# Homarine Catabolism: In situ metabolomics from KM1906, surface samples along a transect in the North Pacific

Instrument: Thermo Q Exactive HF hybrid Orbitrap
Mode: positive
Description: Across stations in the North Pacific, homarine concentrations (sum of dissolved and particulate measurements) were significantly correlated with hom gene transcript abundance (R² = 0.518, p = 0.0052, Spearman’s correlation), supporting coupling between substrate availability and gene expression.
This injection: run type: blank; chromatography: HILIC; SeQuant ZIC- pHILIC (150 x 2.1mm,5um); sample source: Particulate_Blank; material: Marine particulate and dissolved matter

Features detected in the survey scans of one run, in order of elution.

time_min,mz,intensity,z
11.14,354.089,3.8e4,-
11.15,199.998,1.9e5,-
11.15,216.963,1.8e5,-
11.15,256.988,1.6e5,-
11.15,218.960,1.6e5,-
11.15,217.007,1.4e5,-
11.15,90.055,1.2e5,-
11.15,232.941,1.2e5,-
11.15,234.938,1.1e5,-
11.15,234.974,7.4e4,-
11.15,261.984,6.2e4,-
11.15,273.967,6.1e4,-
11.15,126.022,4.5e4,-
11.17,173.948,1.3e5,-
11.17,242.987,1.3e5,-
11.17,155.087,1.3e5,-
11.17,159.076,1.1e5,-
11.17,258.110,1.1e5,-
11.17,258.984,9.3e4,-
11.17,157.970,8.8e4,-
11.17,219.005,8.6e4,-
11.17,244.984,7.3e4,-
11.17,272.965,6.4e4,-
11.17,139.973,6.1e4,-
11.17,274.962,6.1e4,-
11.17,175.981,5.8e4,-
11.17,286.976,5.7e4,-
11.17,159.968,5.7e4,-
11.17,191.958,5.6e4,-
11.17,288.974,5.3e4,-
11.17,256.001,5.3e4,-
11.17,209.048,4.8e4,-
11.17,101.028,4.6e4,-
11.17,73.077,3.8e4,-
11.17,180.999,3.8e4,-
11.17,177.978,3.5e4,-
11.18,151.035,1.9e5,-
11.18,101.071,1.2e5,-
11.18,352.981,8.0e4,-
11.18,101.985,7.8e4,-
11.18,308.991,7.1e4,-
11.18,542.941,7.1e4,1
11.18,165.051,6.8e4,-
11.18,323.057,6.2e4,-
11.18,175.945,6.2e4,-
11.18,121.076,5.4e4,-
11.18,398.968,5.0e4,-
11.18,204.053,4.8e4,-
11.18,350.017,4.2e4,-
11.18,157.134,3.6e4,-
11.18,258.964,3.6e4,-
11.18,167.013,3.5e4,-
11.18,179.054,2.8e4,-
11.20,173.992,1.7e5,-
11.20,98.995,1.1e5,-
11.20,454.961,5.5e4,-
11.20,197.995,5.2e4,-
11.20,142.048,4.8e4,-
11.20,99.041,3.5e4,-
11.21,157.980,1.4e5,-
11.21,190.957,1.3e5,-
11.21,132.966,1.2e5,-
11.21,89.072,5.9e4,-
11.21,253.953,4.7e4,-
11.21,416.979,4.6e4,-
11.21,213.972,4.4e4,-
11.21,368.958,3.9e4,-
11.21,711.881,3.3e4,-
11.21,302.954,3.2e4,-
11.23,171.960,1.3e5,-
11.23,396.970,1.1e5,-
11.23,143.011,9.5e4,-
11.23,151.062,8.5e4,-
11.23,185.026,8.3e4,-
11.23,95.050,7.8e4,-
11.23,254.999,6.9e4,-
11.23,439.995,5.8e4,-
11.23,243.016,5.6e4,-
11.23,215.019,4.7e4,-
11.23,188.924,4.1e4,-
11.24,200.042,1.7e5,-
11.24,271.008,1.5e5,-
11.24,142.002,1.4e5,-
11.24,216.006,9.0e4,-
11.24,97.084,8.5e4,-
11.24,359.139,7.5e4,-
11.24,104.908,7.5e4,-
11.24,332.083,7.1e4,-
11.24,328.978,6.5e4,-
11.24,167.154,5.7e4,-
11.24,397.972,5.6e4,-
11.24,452.928,5.4e4,-
11.24,216.095,5.3e4,-
11.24,272.143,5.1e4,-
11.24,327.001,4.9e4,-
11.24,502.915,4.4e4,-
11.24,456.960,3.9e4,-
11.24,228.020,3.8e4,-
11.24,129.066,3.6e4,-
11.24,240.986,3.6e4,-
11.24,162.985,3.5e4,-
11.24,409.984,3.3e4,-
11.24,236.074,2.9e4,-
11.26,437.997,1.2e5,-
11.26,414.981,1.2e5,-
11.26,270.012,9.6e4,-
11.26,232.984,9.1e4,-
11.26,498.951,8.7e4,-
11.26,212.986,7.6e4,-
11.26,370.991,6.3e4,-
11.26,499.952,6.2e4,-
11.26,253.965,5.1e4,-
11.26,649.884,4.3e4,-
11.26,396.395,4.1e4,-
11.26,248.170,4.1e4,-
11.26,382.959,4.0e4,-
11.26,201.001,3.6e4,-
11.26,65.012,3.5e4,-
11.26,353.981,3.5e4,-
11.26,291.069,3.5e4,-
11.26,229.016,3.4e4,-
11.26,212.939,3.2e4,-
11.26,171.077,3.1e4,-
11.26,159.975,3.0e4,-
11.26,605.893,2.9e4,-
11.27,114.956,1.6e5,-
11.27,284.988,1.2e5,-
11.27,496.918,8.6e4,-
11.27,500.949,6.7e4,-
11.27,83.018,6.7e4,-
11.27,77.039,5.1e4,-
11.27,503.912,4.8e4,-
11.27,453.974,4.2e4,-
11.27,175.990,3.5e4,-
11.27,498.916,3.4e4,-
11.29,240.998,1.9e5,-
11.29,167.068,1.6e5,-
11.29,160.012,1.3e5,-
11.29,233.981,8.8e4,-
11.29,501.914,7.5e4,-
11.29,394.007,6.4e4,-
11.29,131.118,5.5e4,-
11.29,497.919,5.0e4,-
11.29,279.002,4.9e4,-
11.29,247.961,4.7e4,-
11.29,120.033,4.7e4,-
11.29,544.940,4.6e4,-
11.29,98.978,4.4e4,-
11.29,101.028,4.0e4,-
11.29,480.940,3.4e4,-
11.29,153.033,3.3e4,-
11.29,93.045,2.8e4,-
11.30,130.933,1.0e5,-
11.30,133.061,6.0e4,-
11.30,61.062,4.5e4,-
11.30,115.557,4.0e4,-
11.30,140.067,4.0e4,-
11.30,192.954,3.8e4,-
11.30,144.138,3.2e4,-
11.32,124.038,1.9e5,-
11.32,238.988,9.4e4,-
11.32,221.023,6.2e4,-
11.32,145.934,3.6e4,-
11.32,123.396,3.6e4,-
11.32,184.037,3.3e4,-
11.32,242.996,3.1e4,-
11.33,199.006,1.8e5,-
11.33,157.028,1.8e5,-
11.33,138.027,8.5e4,-
11.33,179.997,5.4e4,-
11.33,199.181,4.5e4,-
11.33,523.896,3.6e4,-
11.33,375.117,3.6e4,-
11.35,166.071,1.6e5,-
11.35,95.050,1.1e5,-
11.35,165.064,1.0e5,-
11.35,106.050,9.9e4,-
11.35,438.998,6.0e4,-
11.35,142.080,4.2e4,-
11.35,241.999,3.6e4,-
11.37,111.092,1.3e5,-
11.37,118.123,3.9e4,-
11.37,98.097,3.4e4,-
11.38,114.956,1.3e5,-
11.38,340.083,1.0e5,-
11.38,262.050,3.3e4,-
11.38,240.986,3.1e4,-
11.38,167.107,2.8e4,-
11.40,227.294,3.9e4,-
11.40,134.999,3.7e4,-
11.40,218.003,3.3e4,-
11.40,215.164,2.9e4,-
11.41,93.022,9.1e4,-
11.41,208.127,3.3e4,-
11.43,88.040,3.9e4,-
11.43,116.071,3.7e4,-
11.43,89.060,3.1e4,-
11.44,210.072,4.7e4,-
11.46,141.074,1.7e5,-
11.46,95.050,9.2e4,-
